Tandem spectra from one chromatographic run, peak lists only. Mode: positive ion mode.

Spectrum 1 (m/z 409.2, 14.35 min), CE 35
274.0	16
291.8	6
318.9	4
325.2	24
355.2	5
373.2	61
391.1	100
400.4	5

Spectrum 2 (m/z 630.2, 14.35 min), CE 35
260.0	4
310.1	9
339.2	100
403.1	5
428.2	8
450.2	5
515.5	6
534.0	5
564.2	8
586.2	4
594.1	4
595.5	6
611.7	25
612.5	9

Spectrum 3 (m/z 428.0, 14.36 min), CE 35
135.9	100
298.1	10
300.3	4
348.1	49
391.1	4
409.2	14
410.1	13

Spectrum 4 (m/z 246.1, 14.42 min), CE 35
85.9	4
132.9	81
228.1	14
229.0	100

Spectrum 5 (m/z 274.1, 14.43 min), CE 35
129.9	8
226.0	30
238.0	98
256.0	100

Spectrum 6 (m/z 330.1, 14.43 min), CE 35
136.0	5
156.0	10
187.1	7
197.0	5
230.1	8
312.0	100
320.5	7
321.4	6

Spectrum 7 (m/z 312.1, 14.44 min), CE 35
276.1	7
294.1	100

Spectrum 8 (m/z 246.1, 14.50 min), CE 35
132.9	86
228.2	18
229.0	100

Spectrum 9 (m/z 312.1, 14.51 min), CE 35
276.1	6
294.0	100

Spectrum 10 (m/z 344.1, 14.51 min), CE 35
225.0	4
269.1	41
326.1	100

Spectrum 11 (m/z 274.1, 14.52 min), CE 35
115.9	5
129.9	6
225.9	28
238.0	100
256.0	97

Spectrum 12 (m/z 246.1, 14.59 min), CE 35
86.0	5
132.9	90
171.0	6
228.1	17
229.1	100

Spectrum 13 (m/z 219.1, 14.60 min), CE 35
85.9	100
201.0	42

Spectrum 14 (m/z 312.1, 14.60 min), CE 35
276.1	6
294.1	100

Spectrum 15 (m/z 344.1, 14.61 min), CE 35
225.1	4
269.0	42
326.1	100

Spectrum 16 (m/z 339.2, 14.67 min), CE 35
160.1	100
176.9	77
321.0	4
322.2	52

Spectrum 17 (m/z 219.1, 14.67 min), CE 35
85.9	100
201.1	45

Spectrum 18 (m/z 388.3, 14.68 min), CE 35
129.0	6
222.2	5
239.1	18
240.2	18
242.1	100
243.1	58
257.2	16
260.1	73
353.3	7
370.2	10
371.2	17

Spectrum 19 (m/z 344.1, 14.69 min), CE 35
269.1	41
326.1	100

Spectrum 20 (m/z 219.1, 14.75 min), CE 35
85.9	100
201.0	41

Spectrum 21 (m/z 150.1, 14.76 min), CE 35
103.8	34
132.9	100

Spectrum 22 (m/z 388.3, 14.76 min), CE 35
129.0	6
197.1	5
222.1	6
239.1	20
240.1	22
242.1	100
243.2	71
257.1	17
260.1	82
353.2	7
370.3	9
371.2	19

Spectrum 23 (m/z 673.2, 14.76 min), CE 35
219.0	15
230.0	14
240.3	17
339.3	29
355.3	15
412.2	27
413.3	20
417.3	16
420.3	14
425.2	14
428.2	61
443.7	25
462.7	20
474.4	25
481.0	77
498.8	70
523.4	36
526.2	46
540.5	65
550.9	15
568.6	40
575.1	52
582.3	17
583.0	48
612.8	13
654.4	22
655.4	100
656.5	26

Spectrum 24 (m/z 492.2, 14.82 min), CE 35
150.0	100
151.1	5
243.2	7
262.6	4
263.2	4
299.9	11
336.3	7
340.9	5
345.0	7
359.3	7
360.2	22
376.5	5
377.2	6
387.1	11
393.1	7
394.1	4
399.3	10
402.0	6
417.4	9
428.2	8
438.6	6
441.4	7
447.3	16
448.6	5
473.5	12
474.1	55
475.2	13

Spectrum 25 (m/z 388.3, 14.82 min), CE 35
129.0	6
222.1	4
239.1	17
240.2	15
242.1	100
243.2	55
257.2	16
260.1	78
353.3	6
370.3	9
371.2	19

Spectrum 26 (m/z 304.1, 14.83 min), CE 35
115.9	51
143.0	9
171.0	32
188.9	6
286.1	100
294.8	8

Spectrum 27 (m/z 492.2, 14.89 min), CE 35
150.0	100
244.2	5
254.1	5
330.0	6
332.2	4
340.6	7
344.0	5
360.2	16
393.8	15
399.3	5
447.4	9
455.8	7
474.2	61
475.2	8

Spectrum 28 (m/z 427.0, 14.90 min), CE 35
298.1	9
306.9	61
319.0	80
336.8	100
366.9	53
390.9	11
409.0	74

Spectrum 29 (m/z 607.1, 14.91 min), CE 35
427.0	100

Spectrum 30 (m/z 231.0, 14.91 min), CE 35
83.9	15
114.9	16
126.9	10
128.0	13
129.0	11
140.1	16
142.0	28
143.0	38
145.1	16
158.9	14
170.0	13
171.0	13
173.1	13
173.7	13
182.1	13
183.4	11
184.2	30
184.9	40
187.0	69
194.0	13
195.1	26
200.7	29
201.7	36
207.1	27
211.9	65
213.1	100
221.5	66
222.4	21

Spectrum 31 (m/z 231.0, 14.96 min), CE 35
85.9	8
111.2	7
124.0	10
126.9	17
129.0	9
133.0	8
134.0	9
142.1	13
143.0	25
143.8	9
153.1	8
155.0	14
166.0	11
170.9	17
183.4	11
184.2	8
185.0	36
186.1	25
187.0	29
189.9	10
198.5	26
201.2	8
211.9	27
213.0	100
214.9	9
221.2	11
222.0	22
224.6	12

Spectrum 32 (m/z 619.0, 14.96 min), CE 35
427.0	100
439.1	22
600.5	14

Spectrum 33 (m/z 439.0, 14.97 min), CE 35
332.9	8
376.9	5
394.0	10
402.9	11
420.9	100

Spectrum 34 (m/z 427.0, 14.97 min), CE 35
298.1	6
307.0	61
318.9	79
336.9	100
366.9	53
391.0	12
409.0	67

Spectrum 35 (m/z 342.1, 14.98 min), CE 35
118.0	14
132.9	12
149.9	100
159.9	25
161.0	24
162.0	19
177.0	26
178.0	14
179.0	12
307.3	7
323.2	11
324.2	42
325.1	11
333.2	9

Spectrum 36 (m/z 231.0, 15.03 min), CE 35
72.7	20
80.7	9
83.8	13
85.8	21
100.8	18
101.9	16
109.8	16
114.0	19
114.9	17
122.1	16
132.1	22
134.1	34
143.0	25
144.0	11
145.0	20
147.0	7
167.0	26
168.9	33
179.1	13
185.1	18
186.9	21
188.8	46
194.1	15
201.2	22
212.1	81
213.0	100
215.0	11
222.8	22

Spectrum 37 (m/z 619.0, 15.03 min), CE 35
427.0	100
439.0	21
600.6	7

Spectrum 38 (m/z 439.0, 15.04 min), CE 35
333.1	9
377.0	5
395.0	5
403.0	12
420.9	100

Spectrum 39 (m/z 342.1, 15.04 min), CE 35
117.9	11
132.8	13
149.9	100
160.0	23
161.0	17
162.1	17
176.9	17
178.0	11
179.0	13
246.1	4
289.1	4
323.3	7
324.2	36
325.0	8

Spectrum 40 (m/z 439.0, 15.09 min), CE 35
332.9	8
376.9	5
395.0	5
403.0	10
420.9	100

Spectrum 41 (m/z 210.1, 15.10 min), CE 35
175.0	7
192.9	100

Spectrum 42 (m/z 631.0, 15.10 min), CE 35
421.0	8
438.9	100

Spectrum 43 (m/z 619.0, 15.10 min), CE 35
427.0	100
439.0	22
600.5	8

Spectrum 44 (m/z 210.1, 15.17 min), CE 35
174.9	6
192.8	100

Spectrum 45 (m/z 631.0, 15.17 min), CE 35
421.0	7
439.0	100

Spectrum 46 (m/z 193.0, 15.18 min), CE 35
146.8	8
174.9	100

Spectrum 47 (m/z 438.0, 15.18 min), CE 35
394.0	100
418.9	9
420.0	8

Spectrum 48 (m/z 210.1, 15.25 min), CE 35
174.9	6
192.9	100

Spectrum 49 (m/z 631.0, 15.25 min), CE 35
421.0	9
439.0	100

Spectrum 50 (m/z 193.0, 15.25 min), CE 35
146.9	6
174.8	100

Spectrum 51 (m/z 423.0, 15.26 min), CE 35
231.0	5
316.9	14
358.8	7
361.0	4
368.2	5
377.1	5
387.2	8
404.3	23
405.0	100

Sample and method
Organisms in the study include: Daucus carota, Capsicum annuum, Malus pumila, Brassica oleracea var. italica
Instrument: LTQ-FT (Thermo Fisher Scientific)
Sample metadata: tissue: fruit; organism: Capsicum annuum; isolate: KDRI2022_SE62_KP009
Study: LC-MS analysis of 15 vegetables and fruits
